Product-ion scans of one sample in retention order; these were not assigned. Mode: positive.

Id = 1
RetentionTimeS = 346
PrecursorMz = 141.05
100.0247 Th / 100
100.0761 Th / 5
112.9671 Th / 6
116.9723 Th / 24
117.9663 Th / 21
117.9905 Th / 23
118.0350 Th / 19
118.9675 Th / 9
123.0805 Th / 9
123.1170 Th / 20
126.9721 Th / 19
136.0008 Th / 16
//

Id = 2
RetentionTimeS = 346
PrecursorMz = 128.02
100.0246 Th / 53
105.0036 Th / 24
110.0090 Th / 20
118.0353 Th / 7
128.0192 Th / 100
//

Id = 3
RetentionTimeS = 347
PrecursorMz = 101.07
101.0249 Th / 7
101.0603 Th / 48
101.0713 Th / 91
101.0793 Th / 100
//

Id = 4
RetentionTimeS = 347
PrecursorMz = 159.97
113.9639 Th / 100
131.9744 Th / 26
141.9585 Th / 10
159.9688 Th / 3
//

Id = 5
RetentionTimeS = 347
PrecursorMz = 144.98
103.9560 Th / 13
104.0087 Th / 4
121.9662 Th / 100
122.0193 Th / 74
144.9820 Th / 3
//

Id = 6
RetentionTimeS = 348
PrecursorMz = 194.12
107.0494 Th / 4
108.9612 Th / 2
111.9684 Th / 2
112.0063 Th / 2
130.0168 Th / 9
135.0440 Th / 37
136.1123 Th / 4
141.9704 Th / 8
142.9783 Th / 2
156.9565 Th / 1
170.9734 Th / 13
194.1174 Th / 100
//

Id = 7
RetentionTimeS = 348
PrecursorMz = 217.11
101.0599 Th / 9
111.0442 Th / 66
129.0547 Th / 9
129.0698 Th / 28
153.8483 Th / 5
155.0701 Th / 92
173.0808 Th / 100
189.1269 Th / 7
199.0966 Th / 5
//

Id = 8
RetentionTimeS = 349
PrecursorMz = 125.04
102.0221 Th / 100
107.0859 Th / 23
116.9810 Th / 5
120.0322 Th / 31
//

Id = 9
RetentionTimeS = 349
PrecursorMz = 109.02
109.0652 Th / 41
109.0764 Th / 81
109.1014 Th / 100
//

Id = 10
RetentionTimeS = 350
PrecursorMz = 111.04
106.0039 Th / 100
//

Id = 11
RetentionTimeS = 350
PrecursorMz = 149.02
105.0337 Th / 11
107.0493 Th / 1
107.0854 Th / 1
111.0443 Th / 2
121.0286 Th / 17
121.0396 Th / 2
121.1015 Th / 1
131.0490 Th / 3
149.0232 Th / 100
//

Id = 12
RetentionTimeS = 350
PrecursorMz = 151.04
100.0247 Th / 19
105.0035 Th / 7
105.0701 Th / 2
107.0858 Th / 10
109.0649 Th / 2
109.1015 Th / 2
110.0089 Th / 25
113.9640 Th / 5
118.0351 Th / 2
128.0193 Th / 100
146.0297 Th / 11
//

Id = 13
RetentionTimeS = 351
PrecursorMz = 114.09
100.0247 Th / 11
108.9585 Th / 1
114.0915 Th / 100
//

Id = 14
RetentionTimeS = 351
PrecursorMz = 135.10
100.0248 Th / 7
105.0700 Th / 7
107.0494 Th / 21
107.0858 Th / 100
//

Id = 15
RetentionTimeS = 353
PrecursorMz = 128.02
100.0248 Th / 32
105.0037 Th / 28
110.0088 Th / 25
118.0352 Th / 17
128.0192 Th / 100
//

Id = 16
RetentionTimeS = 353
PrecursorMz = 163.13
105.0338 Th / 10
116.9663 Th / 28
123.0803 Th / 3
139.9820 Th / 100
145.0648 Th / 4
//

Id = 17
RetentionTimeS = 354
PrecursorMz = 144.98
103.9559 Th / 14
104.0089 Th / 3
121.9663 Th / 100
122.0194 Th / 70
144.9822 Th / 3
//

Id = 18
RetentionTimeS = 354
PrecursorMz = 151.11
100.0247 Th / 17
105.0036 Th / 5
105.0703 Th / 2
107.0858 Th / 10
109.1017 Th / 3
110.0089 Th / 26
118.0348 Th / 3
128.0193 Th / 100
133.1012 Th / 2
146.0297 Th / 12
151.1120 Th / 5
//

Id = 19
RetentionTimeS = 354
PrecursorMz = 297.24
121.1009 Th / 7
135.1301 Th / 4
218.1833 Th / 5
232.9239 Th / 17
250.9348 Th / 8
281.0512 Th / 4
297.2392 Th / 100
//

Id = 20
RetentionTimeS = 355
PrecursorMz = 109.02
109.0654 Th / 44
109.0762 Th / 68
109.1014 Th / 100
//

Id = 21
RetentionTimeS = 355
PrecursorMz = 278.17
117.8767 Th / 4
123.0441 Th / 5
166.0493 Th / 44
179.1065 Th / 27
213.9193 Th / 4
219.1733 Th / 9
222.1121 Th / 100
235.1692 Th / 19
245.7763 Th / 6
//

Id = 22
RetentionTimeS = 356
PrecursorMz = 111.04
102.9568 Th / 94
106.0041 Th / 100
//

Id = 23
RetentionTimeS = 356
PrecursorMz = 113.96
100.0247 Th / 68
108.9586 Th / 7
113.9639 Th / 100
//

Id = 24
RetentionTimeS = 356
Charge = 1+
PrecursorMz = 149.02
105.0337 Th / 13
111.0443 Th / 2
121.0285 Th / 18
121.1013 Th / 2
131.0492 Th / 2
149.0232 Th / 100
//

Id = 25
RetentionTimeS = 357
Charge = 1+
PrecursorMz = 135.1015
100.0252 Th / 6
105.0700 Th / 11
107.0496 Th / 25
107.0858 Th / 100
//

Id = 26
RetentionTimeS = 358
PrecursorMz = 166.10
102.0223 Th / 14
115.9640 Th / 4
120.0325 Th / 7
120.0808 Th / 3
124.0871 Th / 100
125.0374 Th / 2
125.0708 Th / 10
142.9667 Th / 32
142.9779 Th / 11
148.1122 Th / 17
156.9575 Th / 3
166.0973 Th / 45
//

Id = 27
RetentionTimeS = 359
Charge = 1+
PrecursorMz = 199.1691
100.0759 Th / 20
111.1171 Th / 100
//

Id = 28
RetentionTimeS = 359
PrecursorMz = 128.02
100.0247 Th / 53
105.0036 Th / 35
110.0090 Th / 27
118.0352 Th / 25
128.0193 Th / 100
//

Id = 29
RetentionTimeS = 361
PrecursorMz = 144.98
103.9559 Th / 15
104.0090 Th / 2
121.9663 Th / 100
122.0194 Th / 50
144.9821 Th / 3
//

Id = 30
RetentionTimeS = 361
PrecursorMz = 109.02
107.0855 Th / 100
//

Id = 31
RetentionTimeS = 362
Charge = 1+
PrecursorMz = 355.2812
161.8318 Th / 3
241.0074 Th / 3
285.0099 Th / 14
308.8979 Th / 17
355.2813 Th / 100
//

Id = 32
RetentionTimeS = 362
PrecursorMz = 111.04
101.0258 Th / 100
102.9563 Th / 92
106.0039 Th / 63
106.0151 Th / 83
//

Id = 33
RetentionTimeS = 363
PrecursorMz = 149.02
105.0338 Th / 16
107.0861 Th / 1
111.0441 Th / 1
121.0285 Th / 15
121.0649 Th / 1
121.1012 Th / 2
131.0491 Th / 3
149.0232 Th / 100
//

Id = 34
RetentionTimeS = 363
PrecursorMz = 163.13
105.0337 Th / 12
116.9662 Th / 30
121.9583 Th / 3
139.9820 Th / 100
145.0643 Th / 7
//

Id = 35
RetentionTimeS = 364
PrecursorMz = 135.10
100.0247 Th / 6
105.0703 Th / 5
107.0494 Th / 29
107.0858 Th / 100
//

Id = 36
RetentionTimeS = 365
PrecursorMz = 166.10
102.0223 Th / 18
115.9641 Th / 5
120.0319 Th / 3
124.0870 Th / 100
125.0709 Th / 15
142.9666 Th / 28
142.9781 Th / 9
148.1115 Th / 15
166.0973 Th / 55
//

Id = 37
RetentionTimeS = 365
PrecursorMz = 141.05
100.0246 Th / 100
112.9670 Th / 10
116.9723 Th / 31
117.9663 Th / 23
117.9906 Th / 42
118.0353 Th / 25
118.9677 Th / 14
123.0806 Th / 12
123.1169 Th / 39
126.9720 Th / 23
136.0009 Th / 15
//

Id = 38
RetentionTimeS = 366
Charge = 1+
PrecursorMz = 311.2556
135.0445 Th / 3
209.1171 Th / 20
237.1116 Th / 14
311.2552 Th / 100
//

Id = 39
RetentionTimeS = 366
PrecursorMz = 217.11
101.0601 Th / 9
111.0441 Th / 69
129.0545 Th / 12
129.0700 Th / 27
135.8654 Th / 7
155.0703 Th / 100
173.0805 Th / 95
182.1283 Th / 6
182.8394 Th / 7
199.0959 Th / 14
//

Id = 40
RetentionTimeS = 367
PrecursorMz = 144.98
103.9558 Th / 13
121.9662 Th / 100
122.0193 Th / 41
144.9821 Th / 4
//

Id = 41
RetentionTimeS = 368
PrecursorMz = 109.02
109.0650 Th / 45
109.0763 Th / 96
109.1012 Th / 100
//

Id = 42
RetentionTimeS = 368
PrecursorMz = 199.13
100.0759 Th / 48
111.0807 Th / 6
111.1171 Th / 58
181.1596 Th / 8
199.1302 Th / 100
//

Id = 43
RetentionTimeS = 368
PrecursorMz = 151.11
100.0247 Th / 19
105.0036 Th / 8
107.0857 Th / 10
109.0650 Th / 2
109.1016 Th / 3
110.0089 Th / 25
118.0348 Th / 3
128.0193 Th / 100
133.1015 Th / 2
146.0296 Th / 11
151.1116 Th / 4
//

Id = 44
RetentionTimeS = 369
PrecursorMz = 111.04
101.0250 Th / 68
106.0044 Th / 100
//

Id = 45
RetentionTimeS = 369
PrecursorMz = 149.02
105.0338 Th / 15
111.0443 Th / 1
121.0285 Th / 15
121.1012 Th / 2
131.0492 Th / 3
149.0232 Th / 100
//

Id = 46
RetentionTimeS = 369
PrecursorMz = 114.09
100.0247 Th / 12
108.9585 Th / 1
114.0915 Th / 100
//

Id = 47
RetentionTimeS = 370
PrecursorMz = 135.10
100.0249 Th / 5
105.0707 Th / 5
107.0493 Th / 21
107.0857 Th / 100
112.8492 Th / 4
115.9197 Th / 5
132.8917 Th / 4
//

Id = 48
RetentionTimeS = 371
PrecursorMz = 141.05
100.0246 Th / 100
100.0762 Th / 5
112.9666 Th / 6
116.9722 Th / 32
117.9663 Th / 7
117.9906 Th / 30
118.0349 Th / 26
118.9679 Th / 9
123.0807 Th / 24
123.1169 Th / 22
126.9722 Th / 18
136.0007 Th / 10
//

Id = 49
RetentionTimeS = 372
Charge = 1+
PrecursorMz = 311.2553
108.9275 Th / 5
109.1013 Th / 5
160.8113 Th / 4
209.1172 Th / 31
237.1117 Th / 20
311.2550 Th / 100
//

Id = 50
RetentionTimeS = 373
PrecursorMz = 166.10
102.0222 Th / 18
115.9642 Th / 3
120.0321 Th / 2
124.0869 Th / 100
125.0708 Th / 10
138.0807 Th / 2
142.9668 Th / 25
142.9781 Th / 7
148.0876 Th / 2
148.1120 Th / 13
156.9574 Th / 2
166.0973 Th / 43
//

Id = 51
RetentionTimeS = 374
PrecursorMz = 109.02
108.6184 Th / 6
109.0652 Th / 50
109.0763 Th / 88
109.1014 Th / 100
//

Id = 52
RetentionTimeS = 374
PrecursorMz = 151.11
100.0247 Th / 17
105.0035 Th / 6
105.0701 Th / 2
107.0857 Th / 9
109.0649 Th / 2
109.1014 Th / 3
110.0089 Th / 25
113.9639 Th / 4
118.0350 Th / 4
128.0193 Th / 100
146.0296 Th / 13
151.1116 Th / 5
//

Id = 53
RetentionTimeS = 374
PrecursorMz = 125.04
102.0223 Th / 100
107.0857 Th / 10
120.0323 Th / 24
//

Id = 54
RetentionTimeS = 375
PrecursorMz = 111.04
102.9567 Th / 72
106.0045 Th / 100
106.8724 Th / 50
//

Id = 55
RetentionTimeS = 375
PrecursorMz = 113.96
100.0247 Th / 97
108.9582 Th / 6
113.9639 Th / 100
//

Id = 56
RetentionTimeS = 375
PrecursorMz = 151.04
100.0247 Th / 18
105.0036 Th / 7
107.0858 Th / 8
109.1014 Th / 2
110.0089 Th / 25
113.9638 Th / 4
118.0351 Th / 4
128.0193 Th / 100
146.0297 Th / 13
//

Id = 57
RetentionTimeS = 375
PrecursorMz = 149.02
105.0338 Th / 12
111.0442 Th / 2
121.0286 Th / 17
121.0644 Th / 1
121.1009 Th / 2
131.0491 Th / 3
149.0233 Th / 100
//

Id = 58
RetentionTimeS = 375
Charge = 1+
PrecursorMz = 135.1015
100.0246 Th / 8
105.0704 Th / 7
107.0494 Th / 64
107.0856 Th / 100
//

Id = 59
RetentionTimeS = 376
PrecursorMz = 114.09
100.0246 Th / 14
108.9585 Th / 1
114.0915 Th / 100
//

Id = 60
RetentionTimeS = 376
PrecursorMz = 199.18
100.0761 Th / 67
111.1171 Th / 70
199.1805 Th / 100
//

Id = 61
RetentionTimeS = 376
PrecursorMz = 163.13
105.0337 Th / 18
116.9663 Th / 32
117.0700 Th / 3
121.9577 Th / 5
139.9820 Th / 100
145.0644 Th / 8
//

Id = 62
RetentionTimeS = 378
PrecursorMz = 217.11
101.0603 Th / 7
111.0442 Th / 54
129.0546 Th / 10
129.0699 Th / 10
155.0701 Th / 100
173.0806 Th / 95
199.0963 Th / 6
199.1131 Th / 5
//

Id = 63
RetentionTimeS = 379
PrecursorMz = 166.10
102.0221 Th / 20
115.9642 Th / 7
120.0327 Th / 3
124.0870 Th / 100
125.0711 Th / 8
138.0803 Th / 2
142.9671 Th / 21
148.1119 Th / 13
166.0972 Th / 47
//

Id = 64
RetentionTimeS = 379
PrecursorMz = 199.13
100.0760 Th / 65
111.1171 Th / 75
140.0470 Th / 8
199.1304 Th / 100
//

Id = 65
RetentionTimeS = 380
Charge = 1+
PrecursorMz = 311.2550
109.1014 Th / 10
131.9867 Th / 4
151.1478 Th / 5
209.1167 Th / 33
237.1118 Th / 20
311.2547 Th / 100
//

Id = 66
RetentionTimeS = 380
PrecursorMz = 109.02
109.0650 Th / 53
109.0763 Th / 97
109.0840 Th / 20
109.1014 Th / 100
//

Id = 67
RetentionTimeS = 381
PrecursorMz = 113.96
100.0247 Th / 99
108.9584 Th / 22
113.9639 Th / 100
//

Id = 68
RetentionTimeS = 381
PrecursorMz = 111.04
101.0254 Th / 79
102.9565 Th / 100
106.0044 Th / 76
//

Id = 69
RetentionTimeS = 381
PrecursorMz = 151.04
100.0247 Th / 17
105.0035 Th / 7
105.0702 Th / 2
107.0858 Th / 10
109.0652 Th / 3
109.1014 Th / 3
110.0089 Th / 27
113.9640 Th / 6
118.0350 Th / 3
123.0802 Th / 2
128.0192 Th / 100
131.9745 Th / 2
133.1011 Th / 2
146.0297 Th / 11
//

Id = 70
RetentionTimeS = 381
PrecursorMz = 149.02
105.0337 Th / 14
111.0439 Th / 1
121.0285 Th / 18
121.0396 Th / 3
121.1013 Th / 2
131.0490 Th / 3
149.0232 Th / 100
//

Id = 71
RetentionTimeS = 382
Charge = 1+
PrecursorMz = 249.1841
118.0775 Th / 7
150.0672 Th / 8
161.0957 Th / 100
193.1222 Th / 8
249.1844 Th / 30
//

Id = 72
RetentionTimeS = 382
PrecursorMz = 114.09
100.0247 Th / 18
108.9583 Th / 1
114.0915 Th / 100
//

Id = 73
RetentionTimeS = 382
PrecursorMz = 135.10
100.0242 Th / 5
105.0699 Th / 10
107.0489 Th / 12
107.0858 Th / 100
//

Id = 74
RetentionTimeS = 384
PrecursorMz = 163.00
105.0338 Th / 24
107.0857 Th / 2
116.9663 Th / 25
121.0646 Th / 2
121.9585 Th / 2
135.0435 Th / 2
139.9820 Th / 100
145.0648 Th / 10
//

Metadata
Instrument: qExactive
Run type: blank
Method: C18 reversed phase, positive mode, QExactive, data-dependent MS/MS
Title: Fermentation Festival Samples GNPS
Tags: Fermentation
